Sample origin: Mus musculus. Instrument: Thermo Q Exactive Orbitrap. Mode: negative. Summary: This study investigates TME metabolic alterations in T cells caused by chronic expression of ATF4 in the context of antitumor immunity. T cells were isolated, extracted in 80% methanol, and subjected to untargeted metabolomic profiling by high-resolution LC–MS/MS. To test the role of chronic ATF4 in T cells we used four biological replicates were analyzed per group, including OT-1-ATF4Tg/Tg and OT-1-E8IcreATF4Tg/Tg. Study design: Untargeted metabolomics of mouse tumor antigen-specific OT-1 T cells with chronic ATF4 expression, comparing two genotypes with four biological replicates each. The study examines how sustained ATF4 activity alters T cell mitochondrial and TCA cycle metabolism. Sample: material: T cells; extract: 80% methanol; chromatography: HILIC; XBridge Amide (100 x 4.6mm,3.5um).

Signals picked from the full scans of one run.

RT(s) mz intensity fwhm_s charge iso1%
93 65.0145 2.2e6 24 1 3
95 88.0407 9.0e5 7 - -
95 69.0094 5.1e5 15 - -
100 121.0295 2.2e6 24 - -
100 85.0047 1.7e6 7 1 2
100 103.0148 1.7e6 12 - -
100 134.0472 5.5e5 130 1 5
102 132.0567 5.0e5 16 - -
104 106.0410 5.3e6 9 1 5
104 128.0354 2.5e6 9 - -
104 83.0254 1.4e6 12 - -
104 74.0248 8.4e5 25 - -
104 109.0407 8.1e5 16 1 5
104 312.8228 6.4e5 19 - -
104 124.0516 5.2e5 12 - -
104 123.0451 5.1e5 31 - -
106 130.0873 3.4e7 291 1 6
106 116.0717 1.1e7 162 1 5
106 111.0200 1.2e6 12 1 4
106 125.0357 5.5e5 59 - -
106 68.0142 5.2e5 17 - -
107 114.0560 8.0e5 286 - -
111 89.0246 3.3e7 16 - -
116 88.0407 9.8e5 155 - -
118 89.0247 2.4e7 10 - -
118 131.0713 2.9e6 22 - -
118 74.0248 7.4e5 33 - -
123 106.0410 2.5e6 10 1 5
123 60.0170 1.7e6 50 - -
125 164.0718 4.0e6 266 - -
125 111.0200 1.1e6 10 - -
125 122.0247 1.0e6 35 - -
133 89.0246 2.2e7 10 - -
135 148.0438 7.7e5 23 - -
138 89.0246 2.1e7 10 - -
140 131.0713 2.5e6 17 - -
140 111.0199 8.9e5 7 - -
140 102.0196 6.6e5 9 1 4
151 128.0354 1.8e6 17 - -
151 102.0196 6.1e5 7 - -
156 433.1408 7.1e5 7 1 24
158 89.0246 2.1e7 7 - -
158 156.9908 4.2e6 48 - -
158 65.0144 8.2e5 9 - -
158 75.0089 7.9e5 43 - -
159 89.0247 2.2e7 22 - -
159 119.0350 5.6e6 297 1 4
159 131.0714 2.5e6 29 - -
159 122.0247 9.5e5 17 - -
161 473.2827 5.7e6 7 1 29
161 128.0354 2.0e6 9 - -
163 60.0171 2.2e6 7 - -
163 61.0179 9.6e5 81 - -
164 293.1793 7.8e5 8 1 17
164 309.1743 7.5e5 7 - -
166 339.2003 5.0e7 7 1 21
166 265.1479 4.4e6 8 1 12
166 60.0170 2.4e6 29 - -
166 417.2108 1.9e6 7 1 20
166 665.3936 1.4e6 7 1 36
166 353.2159 1.2e6 8 1 23
166 148.0438 8.5e5 155 - -
168 325.1846 1.1e8 7 1 20
168 637.3629 2.8e6 9 1 45
168 651.3782 2.1e6 7 1 40
168 311.1500 8.2e5 10 - -
169 311.1688 1.2e8 9 1 19
169 297.1532 4.8e7 9 1 18
169 623.3473 3.0e6 7 1 37
169 249.1496 1.5e6 7 1 12
169 609.3318 1.4e6 7 1 47
169 337.1847 9.5e5 9 1 17
169 183.0110 7.4e5 9 - -
171 60.0171 2.3e6 7 - -
171 323.1690 1.7e6 9 1 24
171 209.0854 5.4e5 7 - -
173 309.1532 1.7e6 9 1 15
173 283.1374 1.5e6 7 1 18
175 695.3161 2.1e6 7 1 35
175 269.1215 9.3e5 7 1 12
175 295.1375 8.8e5 9 1 18
178 61.0180 9.3e5 214 - -
180 165.0409 7.0e5 7 - -
181 311.2017 1.9e6 7 1 19
181 388.1557 1.1e6 8 1 29
185 434.2664 6.0e7 8 1 25
185 374.2452 1.8e7 8 1 22
185 417.2511 2.7e6 8 1 21
185 410.2220 2.4e6 10 1 28
185 809.5231 1.6e6 7 1 54
185 658.5186 9.5e5 7 1 43
185 420.2506 9.1e5 8 - -
185 213.9639 6.0e5 8 - -
185 255.1392 6.0e5 7 - -
185 464.2767 5.8e5 8 1 27
185 785.4791 4.9e5 8 1 51
185 749.5027 4.7e5 7 1 36
186 283.2643 2.2e7 7 1 18
186 281.2487 9.3e6 7 1 19
186 269.2486 1.4e6 8 1 15
